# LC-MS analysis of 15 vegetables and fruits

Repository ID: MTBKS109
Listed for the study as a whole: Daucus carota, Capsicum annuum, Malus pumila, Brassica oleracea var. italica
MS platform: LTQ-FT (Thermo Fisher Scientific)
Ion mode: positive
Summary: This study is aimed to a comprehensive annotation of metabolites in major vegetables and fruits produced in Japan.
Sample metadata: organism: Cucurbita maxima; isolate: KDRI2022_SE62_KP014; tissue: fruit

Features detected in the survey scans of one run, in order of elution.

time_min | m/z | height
80.08 | 313.238 | 4.3e3
80.08 | 501.278 | 4.0e3
80.14 | 325.255 | 1.1e4
80.14 | 751.774 | 5.4e3
80.21 | 344.268 | 1.1e4
80.28 | 374.363 | 3.8e4
80.28 | 382.246 | 4.0e3
80.28 | 377.290 | 3.3e3
80.35 | 450.270 | 4.7e3
80.42 | 520.269 | 7.7e3
80.42 | 360.261 | 5.5e3
80.55 | 468.280 | 1.4e4
80.60 | 466.265 | 3.4e3
80.66 | 487.292 | 1.0e4
80.66 | 271.209 | 6.7e3
80.66 | 435.250 | 3.8e3
80.66 | 287.222 | 3.4e3
80.72 | 625.267 | 1.1e4
80.72 | 969.562 | 6.6e3
80.78 | 568.235 | 7.8e3
80.78 | 285.124 | 7.5e3
80.78 | 1021.585 | 4.9e3
80.78 | 297.651 | 4.6e3
80.78 | 408.278 | 4.0e3
80.83 | 1046.662 | 3.2e4
80.83 | 261.221 | 3.1e4
80.83 | 335.258 | 3.1e4
80.83 | 546.363 | 3.0e4
80.83 | 585.375 | 1.5e4
80.83 | 1067.588 | 1.5e4
80.83 | 1053.648 | 1.3e4
80.83 | 534.291 | 1.1e4
80.83 | 542.283 | 1.0e4
80.83 | 610.244 | 7.8e3
80.83 | 805.562 | 6.4e3
80.83 | 279.232 | 6.1e3
80.83 | 377.293 | 3.9e3
80.95 | 467.276 | 4.6e4
80.95 | 613.683 | 1.1e4
80.99 | 256.227 | 4.8e3
80.99 | 670.716 | 4.4e3
81.04 | 449.267 | 7.3e3
81.04 | 647.337 | 4.7e3
81.04 | 450.267 | 4.1e3
81.08 | 747.086 | 1.2e4
81.13 | 677.371 | 3.6e4
81.13 | 655.390 | 2.8e4
81.13 | 331.284 | 1.6e4
81.13 | 693.345 | 1.3e4
81.13 | 493.337 | 9.3e3
81.13 | 625.357 | 6.0e3
81.19 | 376.287 | 1.6e4
81.19 | 507.269 | 8.2e3
81.19 | 355.229 | 7.6e3
81.19 | 994.552 | 5.4e3
81.25 | 390.303 | 8.5e3
81.25 | 502.313 | 6.0e3
81.25 | 435.250 | 4.5e3
81.31 | 436.254 | 3.7e3
81.31 | 410.235 | 3.3e3
81.42 | 490.372 | 4.8e3
81.42 | 492.313 | 3.1e3
81.48 | 397.218 | 7.1e3
81.48 | 643.584 | 4.8e3
81.53 | 377.289 | 4.0e3
81.57 | 313.237 | 4.2e3
81.57 | 466.285 | 3.7e3
81.61 | 698.434 | 2.3e4
81.61 | 719.356 | 5.0e3
81.61 | 510.300 | 3.6e3
81.61 | 382.246 | 3.5e3
81.61 | 383.260 | 3.4e3
81.61 | 380.227 | 3.1e3
81.67 | 342.253 | 1.5e4
81.67 | 703.386 | 1.2e4
81.67 | 357.299 | 9.3e3
81.67 | 642.360 | 6.6e3
81.67 | 293.211 | 3.3e3
81.76 | 627.282 | 1.2e4
81.76 | 512.273 | 7.7e3
81.95 | 553.276 | 4.9e4
82.02 | 497.310 | 3.3e4
82.02 | 261.221 | 3.0e4
82.02 | 430.389 | 2.4e4
82.02 | 546.362 | 2.2e4
82.02 | 1072.612 | 1.9e4
82.02 | 536.804 | 1.4e4
82.02 | 335.258 | 1.1e4
82.02 | 544.789 | 1.1e4
82.02 | 184.073 | 9.0e3
82.02 | 452.241 | 8.5e3
82.02 | 847.059 | 7.8e3
82.02 | 534.292 | 7.3e3
82.02 | 520.112 | 4.6e3
82.02 | 346.285 | 3.8e3
82.02 | 520.008 | 3.2e3
82.10 | 747.085 | 1.6e4
82.10 | 598.315 | 1.4e4
82.10 | 547.298 | 1.1e4
82.10 | 959.678 | 9.9e3
